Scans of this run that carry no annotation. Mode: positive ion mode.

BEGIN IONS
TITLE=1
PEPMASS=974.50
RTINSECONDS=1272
513.3444 49
531.2867 56
535.3343 50
952.6418 44
953.6039 58
955.5827 44
957.2481 47
957.6094 99
958.5630 53
959.1069 53
959.5453 48
960.6056 43
961.5911 52
962.6288 50
963.4670 70
964.4891 70
965.5239 44
965.6972 100
965.9013 47
967.5186 71
970.4943 44
972.6635 64
END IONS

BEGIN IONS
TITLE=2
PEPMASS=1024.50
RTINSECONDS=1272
529.3287 74
533.3698 58
551.3235 46
553.3174 64
569.3127 100
575.3603 54
581.3866 55
589.2538 49
989.9874 61
1002.5909 48
1005.6362 69
1007.5978 59
1008.5276 48
1008.6418 46
1009.5627 51
1010.5252 95
1012.4102 51
1017.6713 78
1019.6870 51
1020.6365 47
1022.7040 56
1022.7661 82
END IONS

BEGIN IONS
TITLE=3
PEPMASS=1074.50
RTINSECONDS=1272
529.3370 36
567.2983 40
577.3844 46
597.3479 36
1051.5789 47
1051.6865 40
1052.5865 35
1052.7323 40
1053.5924 45
1054.7708 49
1055.6802 42
1057.6616 45
1058.6705 56
1058.8002 34
1059.6575 35
1061.6678 48
1062.7152 50
1065.6736 51
1066.7069 35
1069.6146 100
1070.6957 68
1071.6591 39
END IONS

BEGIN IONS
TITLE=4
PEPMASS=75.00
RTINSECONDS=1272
50.0182 2
51.0246 1
53.0023 14
53.0384 6
55.0517 1
56.0498 3
57.0352 1
58.0292 1
58.0633 2
58.8687 6
59.0496 100
60.0476 7
60.0819 3
61.0283 17
65.0395 4
68.0479 2
69.0450 16
70.0672 5
72.0439 2
72.0843 2
73.0663 1
END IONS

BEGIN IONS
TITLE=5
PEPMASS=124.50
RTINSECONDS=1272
55.0545 9
57.0341 7
58.0649 32
59.0489 76
59.0706 13
64.9263 8
65.0375 39
72.0803 10
73.0637 31
77.0379 23
79.0545 21
91.0523 27
93.0546 12
103.0544 8
105.0689 12
108.0806 13
114.0934 15
118.0864 100
119.0861 12
120.0785 9
121.0272 33
122.0960 16
END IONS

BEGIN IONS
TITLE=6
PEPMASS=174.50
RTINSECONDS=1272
55.0535 9
57.0700 10
73.0638 11
77.0381 10
91.0545 10
102.0910 13
121.0259 9
130.0632 10
133.0682 9
135.0417 15
135.1038 16
149.0228 36
152.1393 11
156.0729 9
157.0882 10
158.1522 100
159.0890 9
159.1572 12
162.1202 9
170.0956 12
171.1485 10
172.1074 13
END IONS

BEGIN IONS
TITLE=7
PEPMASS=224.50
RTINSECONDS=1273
55.0534 14
91.0521 17
93.0663 19
129.0673 20
131.0854 14
145.0983 22
149.0226 79
150.0237 17
155.0672 15
159.0650 18
177.1245 22
190.9983 14
203.1464 15
204.1448 18
205.1584 100
206.1597 18
207.0320 20
207.1685 17
209.1531 15
217.1063 15
219.1748 21
220.1802 30
END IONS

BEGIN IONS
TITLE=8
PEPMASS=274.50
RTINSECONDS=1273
57.0697 3
67.0551 2
69.0698 2
81.0700 3
93.0702 1
95.0861 3
109.0995 2
121.0290 4
121.1019 2
123.1165 2
133.1006 2
135.1164 2
149.0240 100
150.0275 12
159.1163 1
161.0969 2
201.0491 2
205.0868 6
206.0911 2
256.3004 5
263.2370 2
270.2799 3
END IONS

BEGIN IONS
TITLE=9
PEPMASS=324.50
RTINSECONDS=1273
91.0541 16
95.0864 19
112.8971 24
135.1168 18
147.0806 33
151.0988 29
185.1188 16
199.1723 19
203.1484 16
279.2337 18
285.2458 18
289.2670 18
301.1457 17
304.3011 52
307.2357 21
309.2450 22
310.2511 18
311.2625 25
311.3085 100
312.3134 37
317.1228 19
319.2630 21
END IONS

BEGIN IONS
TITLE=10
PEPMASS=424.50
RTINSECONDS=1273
133.0853 39
185.0815 37
239.1480 87
357.2823 37
359.2929 42
375.3268 38
377.3181 38
385.3119 56
387.3248 48
389.3264 34
401.3202 51
403.3277 100
405.3303 58
406.3267 32
407.3351 29
413.3187 57
415.2843 34
415.3513 54
417.2987 29
419.3146 68
421.3424 86
422.3519 30
END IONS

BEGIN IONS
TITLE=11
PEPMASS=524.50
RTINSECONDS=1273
281.0516 33
327.2029 42
439.3571 26
457.3685 37
473.3627 55
475.3776 66
483.3783 28
491.3745 45
493.3856 44
501.3929 100
502.3978 44
503.3244 89
503.4017 27
505.3293 56
507.3513 65
509.3764 44
513.3565 72
515.3708 78
516.3743 29
517.3828 45
519.4031 67
521.4174 30
END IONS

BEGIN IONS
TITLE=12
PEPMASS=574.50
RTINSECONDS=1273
279.2314 40
309.2802 27
371.2292 33
519.4037 31
550.6292 93
551.3521 44
551.6326 47
555.3464 37
557.3648 100
558.3684 44
559.3964 96
559.4673 44
560.3996 40
561.4111 33
561.4844 39
562.4254 37
563.4174 31
567.2867 28
569.3041 34
570.4581 76
571.3318 37
571.4514 35
END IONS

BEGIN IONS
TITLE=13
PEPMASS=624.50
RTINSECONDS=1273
184.0728 30
355.0669 40
415.2527 24
601.3872 34
603.4222 65
605.4202 56
606.4341 25
607.3455 28
607.4432 31
609.4499 32
610.1793 54
611.1833 37
611.3475 34
613.3256 35
614.4792 81
615.4495 81
616.4431 32
617.4557 58
618.4509 35
619.4788 100
620.4813 52
621.4444 53
END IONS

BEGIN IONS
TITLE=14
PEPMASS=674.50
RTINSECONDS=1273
184.0740 37
309.2807 55
647.3639 38
650.4498 51
651.4476 66
652.4589 22
653.4372 51
654.4343 28
655.4353 23
657.4431 81
658.5030 100
659.4108 38
659.5161 44
660.4260 29
661.4177 49
663.4299 96
664.4259 74
665.4351 38
666.4343 22
667.4285 21
671.4090 25
672.4483 30
END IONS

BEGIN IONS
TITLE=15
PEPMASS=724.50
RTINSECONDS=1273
133.0867 10
184.0735 100
309.2801 56
310.2831 16
701.4081 13
701.5626 13
702.5417 29
703.4236 10
703.5683 99
704.5764 49
705.4440 10
705.5659 14
707.4182 13
707.9695 13
708.4656 26
713.5035 11
714.5181 10
715.5729 11
716.4799 34
716.9797 18
717.4911 15
719.5775 11
END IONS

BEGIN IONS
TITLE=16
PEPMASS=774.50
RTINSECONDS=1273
184.0742 91
309.2813 100
310.2837 39
751.9949 31
752.4995 31
755.5593 21
756.5572 77
757.5538 51
758.2240 18
758.5705 29
759.2225 18
759.5591 19
760.5118 91
761.0103 57
761.5184 44
767.5047 62
768.5197 37
769.5393 17
770.5406 27
771.4783 17
772.5712 98
774.5087 30
END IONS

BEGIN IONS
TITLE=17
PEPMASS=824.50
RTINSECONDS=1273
184.0727 38
309.2794 74
310.2812 21
796.0244 18
796.5206 18
802.5334 29
804.5327 91
805.0348 71
805.5386 53
806.5643 100
807.5700 60
808.5706 17
811.5195 36
813.5165 18
814.5594 19
814.9907 14
815.5203 18
818.5134 61
819.5074 36
820.5291 38
821.5425 16
822.5323 18
END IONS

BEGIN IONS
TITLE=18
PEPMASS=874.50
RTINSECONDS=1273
309.2783 62
599.5010 51
601.5181 32
603.5311 40
851.5655 29
853.5462 38
855.5675 42
856.5616 36
859.5280 59
860.0322 27
860.5363 24
861.5101 34
862.0496 26
862.5494 34
864.5851 30
865.5199 37
867.5045 33
869.5073 40
869.9868 41
870.5745 100
871.0694 82
871.5800 64
END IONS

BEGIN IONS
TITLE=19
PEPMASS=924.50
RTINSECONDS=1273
309.2733 40
531.3201 38
627.5317 100
628.5412 40
901.5229 74
902.5222 64
903.5570 56
904.5120 42
905.5215 35
908.5623 43
909.5444 43
910.5865 51
911.5413 67
913.5168 79
913.9998 49
914.5873 72
915.0850 97
915.5828 73
917.5634 73
919.4642 37
920.4554 40
922.0064 69
END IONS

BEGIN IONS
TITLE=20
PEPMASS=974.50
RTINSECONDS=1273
491.3620 81
497.3060 63
505.3366 75
529.3298 86
531.3526 84
884.2153 66
951.4959 100
952.5548 68
954.6248 100
956.6128 93
957.5663 91
958.0413 63
959.5494 66
960.1954 62
960.9354 87
962.5161 69
963.5093 98
965.4802 94
965.5679 75
966.6479 91
971.6533 82
972.5743 73
END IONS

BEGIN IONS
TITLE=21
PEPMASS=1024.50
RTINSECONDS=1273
529.3344 46
545.3000 57
549.3605 47
553.3364 61
569.3001 62
575.3668 48
589.2646 91
590.3063 52
591.2709 48
1001.7376 49
1003.5355 46
1003.7331 61
1005.5331 78
1007.4305 75
1007.5961 48
1008.5702 77
1009.6129 100
1010.6934 68
1014.7089 46
1015.6531 54
1020.6705 63
1021.4921 63
END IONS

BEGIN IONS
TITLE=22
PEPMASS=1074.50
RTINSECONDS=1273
1020.9070 54
1050.5483 44
1053.6042 61
1053.6969 57
1054.6528 55
1055.5615 50
1057.6088 46
1057.6886 74
1059.6631 61
1061.7292 42
1062.6088 42
1062.7236 53
1063.5735 49
1063.7075 42
1065.3577 47
1065.7036 51
1067.6360 100
1067.7076 64
1068.7292 43
1069.5873 98
1071.6682 55
1072.6893 43
END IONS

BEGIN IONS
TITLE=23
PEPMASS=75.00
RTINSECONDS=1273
50.0136 2
51.0230 3
53.0026 20
53.0394 8
55.0598 2
57.0341 5
58.0287 4
58.0654 2
59.0502 100
60.0478 12
60.0790 2
61.0300 10
65.0389 1
69.0440 12
70.0656 4
72.0446 2
72.0815 1
END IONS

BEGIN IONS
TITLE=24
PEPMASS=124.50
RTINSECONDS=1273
55.0525 16
58.0632 14
59.0477 77
59.0717 17
65.0371 46
72.0795 14
73.0637 28
77.0379 22
79.0525 10
91.0529 18
93.0573 12
100.0739 12
106.0645 14
107.0650 9
108.0768 12
109.0117 13
114.0898 12
118.0854 100
119.0853 17
121.0289 21
121.0838 11
122.0952 27
END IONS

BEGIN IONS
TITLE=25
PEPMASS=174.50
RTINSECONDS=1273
55.0543 6
57.0686 9
59.0494 8
73.0634 11
91.0523 9
93.0631 8
102.0876 10
105.0688 7
121.0986 10
131.0824 8
135.0434 8
135.0984 11
149.0221 28
150.0234 9
157.0858 7
158.0894 9
158.1528 100
159.1542 13
162.1104 8
163.1197 9
171.1016 7
172.1068 7
END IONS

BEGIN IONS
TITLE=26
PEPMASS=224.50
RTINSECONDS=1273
93.0700 18
95.0858 20
115.0533 14
121.0282 20
129.0711 18
131.0860 14
133.0993 20
135.1161 14
145.1002 18
146.1009 16
147.1138 14
149.0223 94
155.0722 14
159.0647 16
177.1292 16
205.1568 100
206.1622 18
207.0386 20
207.1755 16
217.1076 27
219.1796 22
220.1810 27
END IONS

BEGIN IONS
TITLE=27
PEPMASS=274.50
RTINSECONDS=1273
57.0690 3
67.0526 2
81.0695 3
83.0856 2
93.0674 2
95.0842 3
109.1001 2
121.0278 3
121.1009 2
133.1015 2
135.1188 2
147.1180 2
149.0237 100
150.0281 10
201.0490 2
205.0877 6
251.2038 2
256.3023 6
257.3044 2
259.2066 2
263.2364 2
270.2806 4
END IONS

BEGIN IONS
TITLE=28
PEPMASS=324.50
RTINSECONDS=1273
95.0878 20
112.8960 16
129.0695 17
147.0802 30
151.0985 22
185.1207 20
229.2270 18
259.2054 17
263.2367 23
277.2155 20
283.2635 19
289.2738 25
301.1439 20
304.2993 48
307.2601 26
310.2392 17
311.2665 24
311.3091 100
312.3153 33
313.2668 23
317.1190 18
319.2820 28
END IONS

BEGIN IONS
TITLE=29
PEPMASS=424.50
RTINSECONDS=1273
133.0871 41
185.0811 31
239.1499 90
359.2966 37
361.3095 33
375.3277 32
377.3172 43
383.2985 28
385.3091 60
387.3265 43
391.3186 29
401.3097 45
403.3301 100
404.3241 33
405.3355 57
413.3088 34
415.2886 31
415.3546 40
417.3158 36
419.3157 77
421.3423 91
422.3410 27
END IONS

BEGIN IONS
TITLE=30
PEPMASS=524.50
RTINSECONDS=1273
281.0518 33
327.2021 40
457.3682 32
473.3640 39
475.3848 59
491.3759 36
493.3890 37
501.3950 100
502.3961 43
503.3263 93
503.4006 32
504.3264 37
505.3321 56
507.3511 67
508.3592 29
509.3635 49
513.3560 72
514.3585 27
515.3707 69
517.3836 42
519.4048 64
521.4168 36
END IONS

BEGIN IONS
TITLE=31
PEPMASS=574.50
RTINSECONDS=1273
279.2316 40
309.2791 26
371.2282 33
519.4053 29
550.6306 89
551.3624 28
551.6329 46
555.3460 36
557.3644 100
558.3663 44
559.3920 98
559.4684 39
560.3968 38
561.4000 31
561.4817 34
562.4146 30
563.3812 40
565.3528 32
569.2981 32
570.4543 66
571.3328 33
571.4510 36
END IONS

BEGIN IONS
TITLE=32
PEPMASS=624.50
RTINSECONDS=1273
184.0734 33
309.2785 28
355.0716 28
415.2516 25
601.3996 31
603.4437 60
605.4313 55
606.4259 25
607.4299 41
609.4539 43
610.1876 39
611.3444 38
612.1872 28
613.3334 35
613.4314 24
614.4834 69
615.4531 68
616.4440 26
617.4589 53
619.4815 100
620.4865 61
621.4068 37
END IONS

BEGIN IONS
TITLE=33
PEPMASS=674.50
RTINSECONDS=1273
133.0856 22
184.0716 37
309.2758 65
459.2802 24
647.3566 59
648.3643 21
650.4482 39
651.2735 26
651.4456 51
653.4373 48
654.4454 26
655.4252 33
657.4339 81
658.5039 76
659.4785 49
661.4171 63
663.4277 100
664.4166 84
665.4097 75
667.3908 34
671.4087 39
672.4376 30
END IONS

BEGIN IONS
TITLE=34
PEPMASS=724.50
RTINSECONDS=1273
184.0744 100
309.2805 58
310.2826 17
682.4602 11
701.4114 20
701.5576 22
702.5412 35
703.5725 87
704.5757 55
705.4263 17
705.5661 13
707.9691 14
708.4732 15
709.4830 11
711.4665 10
715.4670 12
716.4777 35
716.5653 10
716.9852 28
717.4793 15
719.5647 17
721.4834 12
END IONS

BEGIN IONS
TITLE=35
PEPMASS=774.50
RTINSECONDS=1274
184.0741 100
309.2805 99
310.2848 28
751.9937 33
752.5002 36
753.5165 26
755.5494 19
756.5594 99
757.5469 50
758.2255 22
758.5585 29
759.5491 21
760.5120 75
761.0051 62
761.5112 48
765.5168 22
767.5027 72
768.5151 57
769.5082 31
771.5027 21
772.5798 100
774.5105 38
END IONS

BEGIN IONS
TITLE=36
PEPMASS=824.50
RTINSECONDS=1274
184.0718 36
309.2785 68
310.2816 16
796.0157 17
796.5187 15
802.5258 19
803.9582 14
804.5353 81
805.0284 63
805.5402 49
806.5630 100
807.5654 65
808.5785 26
810.5401 15
811.5227 29
812.5518 16
813.5161 15
815.4974 13
818.0416 13
818.5211 41
819.5263 24
820.5134 18
END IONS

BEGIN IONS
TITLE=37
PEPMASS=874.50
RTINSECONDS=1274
309.2782 58
599.4982 43
603.5352 46
850.5574 25
851.5118 26
852.5521 26
853.5222 27
855.5339 69
856.5710 38
859.5369 70
862.0524 27
862.5610 28
866.5424 35
867.5442 25
868.5549 30
869.4870 45
869.9912 32
870.4919 23
870.5714 100
871.0688 69
871.5756 51
872.5608 30
END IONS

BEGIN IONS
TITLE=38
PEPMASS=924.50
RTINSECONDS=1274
625.5287 44
627.5267 100
628.5319 56
901.5297 57
903.0615 60
903.5459 53
904.5735 35
906.5323 42
906.6343 50
907.5223 42
909.5327 88
910.5424 45
911.5337 59
911.5975 46
913.5052 94
914.0152 45
914.5844 66
915.0872 51
915.6153 42
916.1074 43
917.0400 36
920.9878 36
END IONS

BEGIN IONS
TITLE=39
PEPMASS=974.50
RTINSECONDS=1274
513.3378 42
529.2694 43
529.3176 64
573.2402 55
951.5733 76
953.6070 60
956.6360 44
957.5803 44
958.5682 55
959.1702 65
959.6204 72
962.6974 81
963.4932 49
963.5644 65
963.6895 44
964.7133 100
965.6376 51
966.5206 81
966.6268 53
967.6027 61
968.6318 51
972.5711 89
END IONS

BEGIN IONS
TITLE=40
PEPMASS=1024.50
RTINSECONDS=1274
507.3442 38
531.3467 40
533.3735 34
541.2799 41
567.2756 52
569.3104 40
1001.5294 45
1001.6495 55
1005.4572 34
1006.6141 34
1007.5815 68
1008.6324 41
1009.5526 100
1010.5226 51
1011.5609 45
1013.3981 38
1013.7091 34
1018.6369 41
1019.7339 61
1020.6137 38
1020.8993 40
1022.6624 45
END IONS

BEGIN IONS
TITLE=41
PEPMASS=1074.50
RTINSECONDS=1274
567.2881 49
571.3193 52
575.3599 54
605.2266 41
613.3315 40
741.5475 64
1051.5889 45
1053.5522 57
1053.7200 52
1054.6793 61
1055.6257 57
1056.5930 55
1057.3448 43
1061.6188 79
1063.7314 41
1064.6769 72
1065.6968 91
1066.6980 65
1067.6571 100
1070.7200 57
1071.7441 62
1072.0743 48
END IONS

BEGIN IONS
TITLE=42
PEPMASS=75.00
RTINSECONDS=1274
51.0215 3
52.0299 2
53.0007 19
53.0383 6
54.0029 3
55.0532 4
58.0246 2
58.0642 1
58.8672 1
59.0488 100
60.0462 11
60.0791 2
60.8429 1
61.0280 7
65.0383 2
67.0520 1
68.0477 2
69.0426 9
70.0637 7
72.0431 3
72.0782 1
73.0625 4
END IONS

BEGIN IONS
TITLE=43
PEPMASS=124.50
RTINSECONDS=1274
55.0535 17
58.0639 55
59.0478 82
59.0709 14
60.0450 12
65.0376 41
70.0651 11
72.0796 41
73.0643 20
77.0399 17
79.0528 15
80.0489 12
91.0540 21
92.0496 10
93.0546 14
107.0716 16
108.0807 21
115.0429 11
116.0610 11
118.0843 100
121.0261 34
122.0944 13
END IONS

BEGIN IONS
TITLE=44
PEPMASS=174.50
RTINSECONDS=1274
57.0693 7
65.0399 9
69.0700 7
91.0554 7
93.0668 7
102.0925 10
107.0824 7
115.0547 7
117.0659 8
129.0681 7
130.0649 8
135.0455 15
135.1042 7
149.0249 24
153.0936 8
156.0823 8
158.0963 15
158.1553 100
159.1585 14
163.1219 7
167.0789 7
170.0976 13
END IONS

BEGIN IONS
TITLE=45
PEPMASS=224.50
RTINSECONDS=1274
107.0833 15
115.0648 13
119.0860 13
133.0998 13
135.1169 22
145.1013 19
149.0236 92
150.0298 14
159.0683 24
163.1507 17
177.0576 17
177.1283 16
178.1293 16
195.1293 17
203.1471 19
205.1589 100
207.1704 23
214.0904 16
217.1129 28
218.1771 19
219.1777 32
220.1842 34
END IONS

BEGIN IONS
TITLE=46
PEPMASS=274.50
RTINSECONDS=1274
57.0697 4
67.0542 2
81.0703 2
95.0852 2
109.1023 2
119.0856 1
121.0276 4
123.1170 2
135.1168 2
149.0237 100
150.0262 14
151.1120 2
201.0460 2
205.0861 8
206.0857 1
251.1987 2
256.3001 6
259.2066 2
263.2336 2
269.2495 2
270.2776 4
270.3175 2
END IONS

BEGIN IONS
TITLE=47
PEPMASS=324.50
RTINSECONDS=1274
119.0850 13
133.0983 12
147.0790 21
151.1001 23
199.1686 14
253.2188 12
261.2225 12
263.2345 13
277.2182 16
285.2418 14
289.2701 14
301.1437 18
301.2197 15
304.2991 36
307.2558 15
309.2402 17
311.2592 14
311.3029 100
312.3113 38
317.1168 14
319.2788 26
320.2842 16
END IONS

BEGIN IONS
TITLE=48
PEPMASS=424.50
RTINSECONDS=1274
133.0892 48
185.0804 26
239.1506 100
329.1607 22
359.2960 23
361.3069 22
375.3226 23
377.3223 39
385.3129 51
387.3285 42
401.3093 23
403.3291 81
405.3364 70
407.3344 24
411.3319 23
413.3232 31
415.2858 33
415.3530 50
417.3519 24
419.3232 46
421.3410 79
422.3498 28
END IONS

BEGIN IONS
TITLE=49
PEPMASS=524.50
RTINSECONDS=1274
281.0546 32
327.2052 40
457.3680 32
473.3642 46
475.3860 60
483.3851 28
491.3764 41
493.3924 41
501.3976 100
502.4001 34
503.3250 79
503.4060 28
504.3295 28
505.3323 54
507.3573 54
509.3841 42
513.3566 64
515.3737 64
517.3912 33
519.4059 52
520.4029 29
521.4165 30
END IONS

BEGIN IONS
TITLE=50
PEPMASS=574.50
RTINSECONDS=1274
279.2307 47
309.2776 24
371.2275 30
519.3986 34
550.6288 96
551.3511 46
551.6328 51
553.4171 31
555.3438 31
557.3643 100
558.3640 30
559.3914 88
559.4640 52
560.3978 35
560.4675 30
561.4807 35
562.4277 29
563.4146 24
565.3468 29
570.4551 67
571.3332 31
571.4576 29
END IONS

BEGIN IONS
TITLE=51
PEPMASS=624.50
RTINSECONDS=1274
184.0739 34
309.2777 24
355.0724 30
415.2547 23
601.3876 25
603.4088 33
603.5056 25
605.4258 51
606.4333 24
607.4346 40
610.1834 45
611.1829 24
612.1849 25
613.3322 32
614.4807 62
615.4561 86
616.4562 41
617.4600 53
618.4587 35
619.4785 100
620.4857 40
621.4152 50
END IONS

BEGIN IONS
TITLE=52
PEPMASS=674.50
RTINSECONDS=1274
184.0724 39
309.2796 81
647.3534 94
648.3587 30
650.4427 52
651.4507 58
653.4228 39
654.4246 24
655.4068 43
657.4366 88
658.5016 100
659.4050 29
659.4943 46
661.4058 51
663.4341 84
664.4172 82
665.4177 75
666.4475 34
667.3927 30
670.4443 21
671.4205 35
672.4609 27
END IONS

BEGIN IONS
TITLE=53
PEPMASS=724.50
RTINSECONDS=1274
133.0852 11
184.0736 100
309.2815 56
310.2829 17
701.5463 15
702.5395 35
703.4501 9
703.5695 82
704.5771 52
705.4232 11
705.5732 17
707.9661 15
708.4722 18
709.4734 12
715.5512 12
716.4830 45
716.9799 28
717.5247 29
718.5623 12
719.5655 15
720.5689 10
722.4967 9
END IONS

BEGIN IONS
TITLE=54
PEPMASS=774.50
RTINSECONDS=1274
184.0751 73
309.2813 60
310.2844 14
752.0010 19
752.4988 22
754.5513 13
755.5417 16
756.5563 60
757.5568 38
758.5632 22
760.5136 47
760.5943 12
761.0112 48
761.5174 29
762.4998 13
767.5102 43
768.5005 20
768.5544 12
769.5091 18
770.5130 15
771.5100 14
772.5836 100
END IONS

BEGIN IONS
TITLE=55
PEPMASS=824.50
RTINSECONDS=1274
184.0717 39
309.2781 79
310.2805 20
796.0220 16
802.5354 22
804.5327 98
805.0376 74
805.5386 53
806.0357 18
806.5651 100
807.5674 65
808.5797 25
811.5112 37
813.5280 16
814.5439 17
815.5143 23
816.5611 21
818.0280 19
818.5116 64
819.5030 40
820.5314 33
821.5371 17
END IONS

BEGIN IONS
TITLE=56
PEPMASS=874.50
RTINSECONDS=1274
309.2778 36
599.5132 30
600.4965 23
603.5289 28
627.5369 26
854.5672 19
855.5432 37
856.5446 23
857.5660 18
858.5476 17
859.0297 18
859.5219 58
862.5541 16
864.5728 38
866.5186 16
867.5649 17
869.4996 36
870.0024 24
870.5759 100
871.0715 38
871.5798 58
872.0839 24
END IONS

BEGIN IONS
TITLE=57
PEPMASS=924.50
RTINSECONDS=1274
627.5381 100
901.5267 63
902.5192 50
903.0496 63
903.5019 51
903.5858 61
905.4656 53
905.5269 48
907.2677 45
907.6356 58
909.5472 95
910.6892 43
911.5898 92
912.5168 64
913.5121 64
914.0093 72
914.6054 70
915.0853 55
915.6142 52
918.6335 50
920.6321 52
924.4923 52
END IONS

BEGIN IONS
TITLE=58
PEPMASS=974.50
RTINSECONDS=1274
503.3059 70
505.3242 64
513.3400 75
515.3643 67
527.3155 72
529.3279 90
531.3504 63
952.6265 100
953.6036 75
956.4561 64
956.6415 79
958.1589 64
958.5873 76
958.6503 67
959.6849 73
961.5145 73
961.6583 85
962.6251 88
965.6224 79
967.5349 64
968.6176 88
970.6218 80
END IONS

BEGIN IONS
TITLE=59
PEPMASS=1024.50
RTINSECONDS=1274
529.3240 59
531.3511 68
535.2827 48
553.3260 100
569.2974 87
1000.6855 50
1001.5973 61
1001.6316 48
1002.5665 73
1003.6281 59
1005.4752 73
1008.8954 62
1009.5889 59
1010.4792 53
1013.6163 60
1014.5934 53
1015.4113 64
1015.7101 57
1018.6824 80
1020.6318 60
1021.4386 50
1021.6417 83
END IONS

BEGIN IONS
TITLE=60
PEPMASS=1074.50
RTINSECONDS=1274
533.3752 54
547.3265 60
569.2990 72
573.3680 61
595.3219 56
597.3635 52
1052.5807 66
1053.3721 57
1053.6180 100
1054.7037 59
1055.5963 67
1056.8743 52
1059.7471 66
1061.6779 72
1062.6465 93
1062.7164 50
1063.5116 62
1067.6207 48
1068.5898 79
1069.6583 57
1071.6630 72
1071.7784 48
END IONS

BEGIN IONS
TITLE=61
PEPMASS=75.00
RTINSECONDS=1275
50.0142 2
51.0231 1
53.0009 19
53.0383 4
54.0048 4
55.0527 4
56.0482 1
58.0406 1
58.8661 3
59.0128 3
59.0483 100
60.0467 12
61.0286 10
62.0140 1
65.0344 3
66.0384 3
67.9859 1
69.0435 16
70.0430 1
70.0657 2
72.0806 5
73.0651 1
END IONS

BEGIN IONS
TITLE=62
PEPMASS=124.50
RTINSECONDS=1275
55.0533 8
59.0478 100
59.0716 22
61.0642 13
65.0367 38
72.0797 13
73.0633 39
77.0365 26
79.0537 14
81.0661 11
91.0521 16
93.0297 9
93.0574 17
103.0525 11
108.0771 13
109.0066 9
114.0885 10
118.0853 91
119.0856 10
121.0241 23
121.0878 9
122.0942 23
END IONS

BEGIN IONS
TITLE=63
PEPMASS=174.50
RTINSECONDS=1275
67.0539 10
73.0660 9
79.0541 12
91.0542 9
102.0924 15
105.0705 12
130.0651 8
133.1010 8
135.0476 12
135.1102 15
149.0242 30
150.0301 7
151.1181 10
152.0580 9
152.1443 10
156.0812 9
158.0980 15
158.1545 100
159.1588 12
162.1078 8
170.0972 10
172.1054 9
END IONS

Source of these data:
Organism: Homo sapiens
MS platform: TripleTOF 5600+
Material: serum
Method: SWATH positive mode
Clinical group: NASH with hepatocellular carcinoma
Data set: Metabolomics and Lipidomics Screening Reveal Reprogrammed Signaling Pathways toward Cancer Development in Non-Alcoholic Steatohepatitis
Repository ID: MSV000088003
